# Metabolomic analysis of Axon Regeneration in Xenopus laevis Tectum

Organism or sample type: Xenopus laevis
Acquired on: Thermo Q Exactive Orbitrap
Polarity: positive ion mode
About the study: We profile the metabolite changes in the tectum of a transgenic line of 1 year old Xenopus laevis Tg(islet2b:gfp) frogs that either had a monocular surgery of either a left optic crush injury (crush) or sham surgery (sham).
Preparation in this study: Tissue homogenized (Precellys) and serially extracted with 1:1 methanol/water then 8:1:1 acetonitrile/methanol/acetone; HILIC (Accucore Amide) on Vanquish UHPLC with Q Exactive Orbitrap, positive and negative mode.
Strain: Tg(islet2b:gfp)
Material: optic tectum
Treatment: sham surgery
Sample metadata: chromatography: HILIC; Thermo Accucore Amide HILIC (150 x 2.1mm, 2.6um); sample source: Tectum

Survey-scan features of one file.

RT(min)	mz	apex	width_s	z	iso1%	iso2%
0.26	564.357	1.5e5	4	-	-	-
0.26	336.273	1.5e5	5	-	-	-
0.26	251.185	1.4e5	5	-	-	-
0.26	371.091	1.4e5	3	1	31	-
0.26	389.177	1.4e5	5	-	-	-
0.26	481.260	1.4e5	4	1	37	-
0.26	169.169	1.4e5	3	-	-	-
0.26	100.112	1.4e5	4	-	-	-
0.26	313.320	1.4e5	3	-	-	-
0.26	250.201	1.3e5	5	-	-	-
0.26	543.247	1.3e5	4	-	-	-
0.26	374.341	1.3e5	4	-	-	-
0.26	81.045	1.2e5	4	-	-	-
0.26	91.054	1.2e5	4	-	-	-
0.26	615.325	1.2e5	4	1	37	32
0.26	312.361	1.2e5	4	-	-	-
0.26	268.211	1.2e5	4	-	-	-
0.26	497.234	1.2e5	4	-	-	-
0.26	258.278	1.2e5	5	-	-	-
0.26	103.095	1.2e5	4	-	-	-
0.26	158.154	1.2e5	5	-	-	-
0.26	330.314	1.2e5	3	-	-	-
0.26	625.390	1.2e5	4	1	35	-
0.26	114.128	1.2e5	4	-	-	-
0.26	434.265	1.1e5	4	-	-	-
0.26	608.384	1.1e5	4	-	-	-
0.26	729.416	1.1e5	3	-	-	-
0.26	405.260	1.1e5	4	-	-	-
0.26	172.169	1.1e5	4	-	-	-
0.26	165.138	1.1e5	5	-	-	-
0.26	222.169	1.1e5	6	-	-	-
0.26	206.102	1.1e5	5	-	-	-
0.26	71.082	1.1e5	4	-	-	-
0.26	594.375	1.1e5	5	-	-	-
0.26	428.336	1.1e5	5	-	-	-
0.26	228.232	1.1e5	5	-	-	-
0.26	90.977	1.1e5	4	-	-	-
0.26	160.133	1.1e5	3	-	-	-
0.26	127.123	1.0e5	3	-	-	-
0.26	369.355	1.0e5	4	-	-	-
